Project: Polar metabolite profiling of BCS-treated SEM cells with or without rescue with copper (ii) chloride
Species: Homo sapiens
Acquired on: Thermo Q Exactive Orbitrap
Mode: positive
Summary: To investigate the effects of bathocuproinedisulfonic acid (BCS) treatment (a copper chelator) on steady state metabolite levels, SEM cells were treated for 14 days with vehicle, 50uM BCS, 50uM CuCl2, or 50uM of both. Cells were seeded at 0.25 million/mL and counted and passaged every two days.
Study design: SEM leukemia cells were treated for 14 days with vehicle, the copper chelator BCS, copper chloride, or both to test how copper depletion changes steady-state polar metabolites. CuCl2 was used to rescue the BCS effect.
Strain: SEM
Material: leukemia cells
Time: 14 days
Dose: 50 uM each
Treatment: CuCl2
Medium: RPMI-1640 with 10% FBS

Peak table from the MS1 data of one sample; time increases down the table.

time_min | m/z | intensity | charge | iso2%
3.39 | 662.018 | 3.0e5 | - | -
3.39 | 255.097 | 2.2e5 | - | -
3.39 | 158.081 | 1.4e5 | - | -
3.39 | 241.082 | 1.2e5 | - | -
3.39 | 282.206 | 1.2e5 | - | -
3.39 | 926.819 | 1.0e5 | - | -
3.39 | 434.333 | 9.5e4 | - | -
3.39 | 304.247 | 9.4e4 | - | -
3.39 | 259.128 | 7.3e4 | - | -
3.39 | 293.196 | 5.9e4 | - | -
3.41 | 311.073 | 7.4e5 | 1 | -
3.41 | 150.074 | 1.9e5 | - | -
3.41 | 272.060 | 1.7e5 | - | -
3.41 | 469.906 | 1.6e5 | - | -
3.41 | 250.988 | 1.6e5 | - | -
3.41 | 223.071 | 1.4e5 | - | -
3.41 | 266.113 | 1.3e5 | - | -
3.41 | 237.087 | 1.2e5 | - | -
3.41 | 312.125 | 1.2e5 | - | -
3.41 | 226.159 | 7.9e4 | - | -
3.41 | 252.159 | 7.4e4 | - | -
3.41 | 245.113 | 7.2e4 | - | -
3.44 | 283.078 | 2.5e5 | - | -
3.44 | 459.992 | 1.5e5 | - | -
3.44 | 590.018 | 1.3e5 | - | -
3.44 | 245.194 | 1.3e5 | - | -
3.44 | 131.027 | 1.2e5 | - | -
3.44 | 365.205 | 1.2e5 | - | -
3.44 | 185.081 | 9.7e4 | - | -
3.46 | 207.074 | 4.0e5 | - | -
3.46 | 219.097 | 2.3e5 | - | -
3.46 | 307.216 | 2.0e5 | - | -
3.46 | 224.055 | 1.6e5 | - | -
3.46 | 368.089 | 1.3e5 | - | -
3.46 | 121.040 | 1.3e5 | - | -
3.46 | 285.107 | 1.2e5 | - | -
3.46 | 796.615 | 1.1e5 | - | -
3.46 | 211.140 | 1.1e5 | - | -
3.46 | 240.142 | 9.9e4 | - | -
3.46 | 256.053 | 8.4e4 | - | -
3.49 | 599.056 | 5.1e5 | 1 | 18
3.49 | 144.065 | 2.9e5 | - | -
3.49 | 187.180 | 2.7e5 | - | -
3.49 | 187.108 | 2.6e5 | - | -
3.49 | 912.842 | 2.6e5 | 1 | -
3.49 | 139.087 | 2.3e5 | - | -
3.49 | 121.076 | 2.0e5 | - | -
3.49 | 900.853 | 2.0e5 | - | -
3.49 | 347.143 | 1.9e5 | - | -
3.49 | 100.063 | 1.6e5 | - | -
3.49 | 356.167 | 1.1e5 | - | -
3.49 | 189.123 | 9.4e4 | - | -
3.49 | 174.112 | 8.6e4 | - | -
3.49 | 228.123 | 8.0e4 | - | -
3.49 | 72.044 | 7.8e4 | - | -
3.51 | 894.846 | 5.0e5 | 1 | 45
3.51 | 186.076 | 4.9e5 | - | -
3.51 | 153.066 | 4.9e5 | - | -
3.51 | 128.071 | 3.0e5 | - | -
3.51 | 225.039 | 2.7e5 | - | -
3.51 | 186.089 | 2.6e5 | - | -
3.51 | 139.050 | 2.6e5 | - | -
3.51 | 112.087 | 2.3e5 | - | -
3.51 | 202.071 | 1.9e5 | - | -
3.51 | 97.652 | 1.7e5 | - | -
3.51 | 172.054 | 1.7e5 | - | -
3.51 | 193.061 | 1.3e5 | - | -
3.51 | 160.097 | 1.3e5 | - | -
3.51 | 161.107 | 1.2e5 | - | -
3.51 | 184.108 | 1.1e5 | - | -
3.51 | 142.050 | 1.1e5 | - | -
3.51 | 257.113 | 1.1e5 | - | -
3.51 | 75.055 | 8.2e4 | - | -
3.51 | 109.101 | 7.7e4 | - | -
3.53 | 532.014 | 5.9e5 | 1 | -
3.53 | 255.050 | 5.1e5 | - | -
3.53 | 176.037 | 2.6e5 | - | -
3.53 | 484.900 | 2.2e5 | - | -
3.53 | 474.008 | 2.0e5 | - | -
3.53 | 245.065 | 1.9e5 | - | -
3.53 | 239.175 | 1.9e5 | - | -
3.53 | 232.081 | 1.8e5 | - | -
3.53 | 134.060 | 1.7e5 | - | -
3.53 | 315.070 | 1.7e5 | - | -
3.53 | 97.101 | 1.4e5 | - | -
3.53 | 229.118 | 1.3e5 | - | -
3.53 | 157.043 | 1.2e5 | - | -
3.53 | 199.060 | 1.1e5 | - | -
3.53 | 255.170 | 1.0e5 | - | -
3.53 | 177.055 | 9.4e4 | - | -
3.53 | 212.055 | 9.2e4 | - | -
3.53 | 525.952 | 8.4e4 | - | -
3.53 | 503.246 | 8.3e4 | - | -
3.56 | 529.014 | 4.3e5 | - | -
3.56 | 120.068 | 2.3e5 | - | -
3.56 | 169.061 | 2.0e5 | - | -
3.56 | 259.092 | 1.8e5 | - | -
3.56 | 326.105 | 1.3e5 | - | -
3.56 | 139.988 | 1.1e5 | - | -
3.56 | 175.123 | 1.1e5 | - | -
3.56 | 237.169 | 1.1e5 | - | -
3.56 | 176.092 | 9.7e4 | - | -
3.56 | 218.074 | 9.5e4 | - | -
3.56 | 537.192 | 8.2e4 | - | -
3.56 | 293.174 | 6.9e4 | - | -
3.58 | 131.034 | 6.0e5 | - | -
3.58 | 905.889 | 4.9e5 | 1 | 38
3.58 | 124.087 | 3.2e5 | - | -
3.58 | 168.085 | 2.5e5 | - | -
3.58 | 187.096 | 2.1e5 | - | -
3.58 | 175.053 | 1.9e5 | - | -
3.58 | 199.180 | 1.9e5 | - | -
3.58 | 204.123 | 1.8e5 | - | -
3.58 | 97.652 | 1.5e5 | - | -
3.58 | 279.058 | 1.4e5 | - | -
3.58 | 488.007 | 1.4e5 | - | -
3.58 | 422.976 | 1.2e5 | - | -
3.58 | 627.925 | 1.1e5 | - | -
3.58 | 287.087 | 8.6e4 | - | -
3.58 | 124.076 | 8.5e4 | - | -
3.58 | 198.112 | 7.2e4 | - | -
3.61 | 270.315 | 4.7e5 | - | -
3.61 | 127.050 | 2.5e5 | - | -
3.61 | 188.092 | 1.9e5 | - | -
3.61 | 266.066 | 1.6e5 | - | -
3.61 | 313.175 | 1.3e5 | - | -
3.61 | 235.007 | 1.2e5 | - | -
3.61 | 269.065 | 1.2e5 | - | -
3.61 | 119.060 | 1.1e5 | - | -
3.61 | 191.143 | 9.7e4 | - | -
3.61 | 484.253 | 9.3e4 | - | -
3.61 | 132.102 | 8.0e4 | - | -
3.63 | 150.055 | 3.5e5 | - | -
3.63 | 146.117 | 3.3e5 | - | -
3.63 | 385.048 | 2.0e5 | - | -
3.63 | 172.116 | 1.9e5 | - | -
3.63 | 877.910 | 1.7e5 | - | -
3.63 | 97.102 | 1.5e5 | - | -
3.63 | 282.115 | 1.2e5 | - | -
3.63 | 810.595 | 1.1e5 | - | -
3.63 | 151.112 | 1.0e5 | - | -
3.63 | 228.086 | 9.4e4 | - | -
3.63 | 196.097 | 8.0e4 | - | -
3.66 | 168.065 | 6.3e5 | - | -
3.66 | 95.060 | 5.9e5 | - | -
3.66 | 169.049 | 5.5e5 | - | -
3.66 | 523.955 | 4.8e5 | 1 | -
3.66 | 381.019 | 4.2e5 | - | -
3.66 | 116.071 | 2.5e5 | - | -
3.66 | 448.231 | 1.8e5 | - | -
3.66 | 177.066 | 1.4e5 | - | -
3.66 | 452.321 | 1.2e5 | - | -
3.66 | 124.039 | 1.0e5 | - | -
3.66 | 314.146 | 8.9e4 | - | -
3.66 | 109.076 | 8.7e4 | - | -
3.66 | 202.144 | 6.9e4 | - | -
3.68 | 195.076 | 6.1e5 | - | -
3.68 | 251.082 | 1.9e5 | - | -
3.68 | 125.107 | 1.1e5 | - | -
3.68 | 522.251 | 1.1e5 | - | -
3.68 | 249.185 | 9.7e4 | - | -
3.68 | 447.050 | 9.0e4 | - | -
3.68 | 173.092 | 8.0e4 | - | -
3.70 | 229.082 | 2.4e5 | - | -
3.70 | 194.085 | 1.6e5 | - | -
3.70 | 311.179 | 1.3e5 | - | -
3.70 | 290.268 | 1.2e5 | - | -
3.70 | 381.169 | 1.2e5 | - | -
3.70 | 350.156 | 1.1e5 | - | -
3.70 | 395.993 | 9.9e4 | - | -
3.70 | 813.614 | 7.0e4 | - | -
3.73 | 487.004 | 6.5e5 | - | -
3.73 | 81.045 | 3.0e5 | - | -
3.73 | 271.319 | 1.2e5 | - | -
3.73 | 375.091 | 1.2e5 | - | -
3.73 | 354.335 | 1.1e5 | - | -
3.73 | 200.128 | 7.9e4 | - | -
3.73 | 87.104 | 7.6e4 | - | -
3.73 | 230.139 | 6.7e4 | - | -
3.75 | 216.086 | 4.0e5 | - | -
3.75 | 226.074 | 2.3e5 | - | -
3.75 | 174.076 | 1.9e5 | - | -
3.75 | 150.112 | 1.3e5 | - | -
3.75 | 132.065 | 1.2e5 | - | -
3.75 | 178.986 | 1.1e5 | - | -
3.75 | 537.167 | 1.1e5 | - | -
3.75 | 252.105 | 1.1e5 | - | -
3.75 | 434.332 | 1.0e5 | - | -
3.75 | 704.571 | 7.8e4 | - | -
3.75 | 283.092 | 7.7e4 | - | -
3.78 | 449.967 | 7.8e5 | - | -
3.78 | 170.092 | 1.7e5 | - | -
3.78 | 229.118 | 1.2e5 | - | -
3.78 | 139.075 | 1.1e5 | - | -
3.78 | 301.088 | 1.1e5 | - | -
3.78 | 270.115 | 9.8e4 | - | -
3.78 | 141.091 | 9.7e4 | - | -
3.78 | 369.001 | 9.1e4 | - | -
3.78 | 413.021 | 8.5e4 | - | -
3.78 | 185.117 | 6.7e4 | - | -
